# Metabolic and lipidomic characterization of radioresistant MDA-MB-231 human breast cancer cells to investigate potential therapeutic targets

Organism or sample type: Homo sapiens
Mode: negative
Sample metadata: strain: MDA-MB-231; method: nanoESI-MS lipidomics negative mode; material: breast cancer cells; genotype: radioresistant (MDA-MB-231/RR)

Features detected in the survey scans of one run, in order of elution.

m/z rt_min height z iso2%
766.6 1.79 4.5e3 1 -
834.6 1.79 4.4e3 - -
613.8 1.79 4.4e3 - -
576.4 1.79 4.1e3 - -
1041.0 1.79 3.8e3 - -
820.6 1.79 3.2e3 - -
836.0 1.79 3.2e3 - -
635.0 1.79 3.0e3 - -
820.5 1.79 3.0e3 - -
582.6 1.80 7.2e3 - -
607.8 1.80 5.8e3 - -
613.0 1.80 5.6e3 - -
600.0 1.80 4.7e3 - -
510.2 1.80 4.0e3 - -
764.5 1.80 3.4e3 - -
720.6 1.80 3.1e3 - -
638.5 1.80 3.1e3 - -
636.2 1.80 3.0e3 - -
1014.4 1.80 2.9e3 - -
583.7 1.80 5.8e3 - -
1042.4 1.80 4.1e3 1 -
590.9 1.80 3.9e3 - -
575.6 1.80 3.4e3 - -
887.2 1.80 3.1e3 - -
599.8 1.80 5.3e3 - -
1040.5 1.80 4.4e3 - -
775.5 1.80 3.5e3 - -
764.5 1.80 3.3e3 - -
623.8 1.80 3.0e3 - -
718.7 1.80 6.8e3 - -
835.5 1.80 5.1e3 - -
1109.7 1.80 3.2e3 - -
533.2 1.80 3.0e3 - -
763.6 1.80 3.0e3 - -
1064.5 1.80 4.6e3 - -
1038.6 1.80 3.4e3 1 -
565.6 1.81 7.1e3 - -
556.9 1.81 5.4e3 - -
607.8 1.81 5.3e3 - -
719.6 1.81 5.3e3 - -
805.8 1.81 5.3e3 - -
1061.6 1.81 4.2e3 - -
539.4 1.81 4.1e3 - -
657.0 1.81 3.2e3 - -
1059.1 1.81 3.2e3 - -
845.4 1.81 3.0e3 - -
510.0 1.81 2.9e3 - -
592.1 1.81 6.3e3 - -
588.7 1.81 4.4e3 - -
776.6 1.81 4.2e3 - -
1030.6 1.81 4.1e3 - -
816.4 1.81 3.8e3 - -
774.4 1.81 3.6e3 - -
1089.7 1.81 3.3e3 - -
601.0 1.81 3.1e3 - -
1088.0 1.81 3.0e3 - -
577.9 1.81 7.4e3 1 -
632.9 1.81 6.4e3 - -
552.3 1.81 3.8e3 - -
722.6 1.81 3.7e3 - -
1028.9 1.81 3.1e3 - -
619.1 1.81 3.0e3 - -
595.7 1.81 4.8e3 - -
552.0 1.81 4.3e3 - -
551.1 1.81 3.8e3 - -
1037.5 1.81 3.0e3 - -
816.6 1.81 3.0e3 - -
1046.9 1.81 3.0e3 - -
595.4 1.82 6.4e3 - -
819.5 1.82 4.5e3 - -
591.8 1.82 4.0e3 - -
534.4 1.82 3.7e3 - -
508.7 1.82 3.2e3 - -
861.4 1.82 3.1e3 - -
1068.7 1.82 4.3e3 - -
820.4 1.82 3.8e3 - -
1038.0 1.82 3.7e3 - -
864.7 1.82 3.1e3 - -
538.1 1.82 5.5e3 - -
614.1 1.82 5.4e3 - -
1056.6 1.82 3.3e3 1 -
1058.8 1.82 3.2e3 - -
556.2 1.82 3.1e3 - -
1056.3 1.82 3.1e3 - -
575.9 1.82 5.5e3 - -
589.0 1.82 4.3e3 - -
617.8 1.82 3.8e3 - -
622.1 1.82 3.2e3 - -
745.6 1.82 3.2e3 - -
811.1 1.82 3.1e3 - -
635.0 1.82 3.0e3 - -
888.7 1.82 3.0e3 - -
632.2 1.82 5.5e3 - -
643.1 1.82 3.0e3 - -
830.6 1.82 2.9e3 - -
588.0 1.83 5.9e3 - -
630.8 1.83 4.3e3 - -
758.6 1.83 3.7e3 - -
834.8 1.83 3.1e3 - -
565.7 1.83 6.0e3 - -
616.9 1.83 4.8e3 - -
580.9 1.83 3.2e3 - -
1088.6 1.83 3.1e3 - -
596.2 1.83 6.0e3 - -
612.9 1.83 5.0e3 - -
558.1 1.83 4.6e3 - -
863.6 1.83 4.4e3 - -
1062.7 1.83 3.6e3 - -
1041.6 1.83 3.5e3 1 -
1012.6 1.83 3.2e3 - -
628.3 1.83 3.2e3 - -
605.8 1.83 3.0e3 - -
568.1 1.83 6.4e3 1 -
590.1 1.83 5.7e3 - -
747.2 1.83 5.2e3 - -
721.4 1.83 4.0e3 - -
840.5 1.83 3.3e3 - -
596.5 1.83 5.6e3 - -
642.1 1.83 3.6e3 1 -
551.4 1.83 3.3e3 - -
536.3 1.84 6.9e3 - -
566.4 1.84 6.4e3 - -
509.1 1.84 4.2e3 - -
750.6 1.84 3.9e3 1 -
888.6 1.84 3.8e3 - -
602.0 1.84 2.9e3 - -
806.3 1.84 5.0e3 - -
617.1 1.84 5.0e3 - -
604.8 1.84 3.8e3 - -
1060.1 1.84 3.3e3 - -
1034.5 1.84 3.0e3 - -
538.9 1.84 5.8e3 - -
759.1 1.84 5.4e3 - -
836.4 1.84 4.2e3 1 -
641.1 1.84 3.6e3 - -
600.5 1.84 3.4e3 - -
1057.2 1.84 3.0e3 - -
818.6 1.84 6.8e3 - -
792.5 1.84 3.3e3 - -
567.4 1.85 4.9e3 - -
716.5 1.85 3.8e3 - -
607.1 1.85 7.0e3 - -
560.0 1.85 5.0e3 - -
750.6 1.85 5.0e3 - -
576.3 1.85 4.6e3 - -
776.6 1.85 3.5e3 - -
510.5 1.85 3.3e3 - -
835.6 1.85 4.5e3 - -
552.1 1.85 4.3e3 - -
791.3 1.85 4.2e3 - -
557.6 1.85 3.3e3 - -
1038.2 1.85 3.1e3 - -
886.6 1.85 7.2e3 - -
557.1 1.85 5.2e3 - -
579.2 1.85 4.3e3 - -
589.9 1.85 4.0e3 - -
508.9 1.85 4.0e3 - -
605.1 1.85 3.3e3 - -
865.5 1.85 3.2e3 - -
719.5 1.85 5.0e3 - -
720.6 1.85 4.1e3 - -
774.6 1.85 3.5e3 1 -
561.4 1.86 7.1e3 - -
580.2 1.86 6.3e3 - -
616.4 1.86 5.9e3 - -
539.0 1.86 5.7e3 - -
593.0 1.86 3.9e3 - -
864.5 1.86 3.6e3 - -
722.5 1.86 3.5e3 - -
844.4 1.86 3.3e3 - -
1067.1 1.86 3.3e3 - -
549.0 1.86 3.1e3 - -
777.6 1.86 3.0e3 - -
615.6 1.86 5.6e3 - -
762.3 1.86 4.8e3 - -
1069.0 1.86 3.8e3 - -
808.8 1.86 6.5e3 - -
587.7 1.86 5.7e3 - -
576.1 1.86 5.5e3 - -
1089.0 1.86 3.5e3 - -
1042.6 1.86 3.4e3 - -
1085.1 1.86 3.3e3 - -
1042.2 1.86 3.3e3 - -
745.6 1.86 3.3e3 - -
1070.4 1.86 3.1e3 1 -
567.1 1.86 5.3e3 - -
509.0 1.86 4.7e3 - -
597.4 1.86 4.1e3 - -
1042.5 1.86 3.3e3 - -
791.3 1.86 3.1e3 - -
821.5 1.86 2.9e3 - -
593.6 1.86 6.2e3 - -
718.5 1.86 6.0e3 - -
550.4 1.86 4.8e3 - -
1040.8 1.86 3.8e3 - -
816.3 1.86 3.4e3 - -
764.4 1.86 3.3e3 - -
1036.7 1.86 2.9e3 - -
748.5 1.87 6.7e3 1 -
759.6 1.87 4.5e3 - -
